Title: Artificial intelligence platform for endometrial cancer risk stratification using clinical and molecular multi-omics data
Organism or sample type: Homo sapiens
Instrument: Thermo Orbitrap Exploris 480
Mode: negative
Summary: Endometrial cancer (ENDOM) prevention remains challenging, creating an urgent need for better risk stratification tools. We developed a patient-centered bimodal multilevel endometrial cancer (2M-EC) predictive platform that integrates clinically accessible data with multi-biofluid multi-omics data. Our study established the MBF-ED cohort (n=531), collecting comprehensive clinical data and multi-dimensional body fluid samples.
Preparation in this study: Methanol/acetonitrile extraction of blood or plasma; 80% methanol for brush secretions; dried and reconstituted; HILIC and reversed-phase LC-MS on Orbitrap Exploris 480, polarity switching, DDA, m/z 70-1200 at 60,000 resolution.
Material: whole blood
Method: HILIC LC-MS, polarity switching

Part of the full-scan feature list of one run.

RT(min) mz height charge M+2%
3.49 349.239 2.0e6 - -
3.49 80.965 1.8e6 - -
3.49 258.992 1.7e6 - -
3.49 337.239 1.7e6 - -
3.49 401.102 1.6e6 - -
3.49 242.997 1.5e6 - -
3.49 111.009 1.4e6 - -
3.49 119.050 1.4e6 - -
3.49 333.207 1.3e6 - -
3.49 351.254 1.3e6 - -
3.49 167.035 1.2e6 - -
3.49 473.145 1.2e6 - -
3.49 155.046 1.1e6 - -
3.49 265.107 1.1e6 - -
3.49 265.217 1.1e6 - -
3.49 347.223 8.9e5 - -
3.49 438.331 8.3e5 - -
3.49 232.075 8.3e5 - -
3.49 99.926 8.2e5 - -
3.49 357.265 7.9e5 - -
3.49 381.050 6.5e5 - -
3.50 243.171 6.8e6 1 -
3.50 685.529 5.5e6 1 -
3.50 505.351 4.3e6 1 -
3.50 735.521 4.2e6 1 47
3.50 328.162 3.4e6 2 -
3.50 113.024 3.2e6 - -
3.50 157.062 2.8e6 - -
3.50 327.021 2.8e6 - -
3.50 242.044 2.7e6 - -
3.50 407.280 2.6e6 1 -
3.50 687.544 2.6e6 1 -
3.50 195.033 2.5e6 - -
3.50 310.116 1.8e6 - -
3.50 85.030 1.8e6 - -
3.50 130.051 1.6e6 - -
3.50 71.014 1.6e6 - -
3.50 584.352 1.6e6 - -
3.50 193.062 1.5e6 - -
3.50 297.207 1.4e6 - -
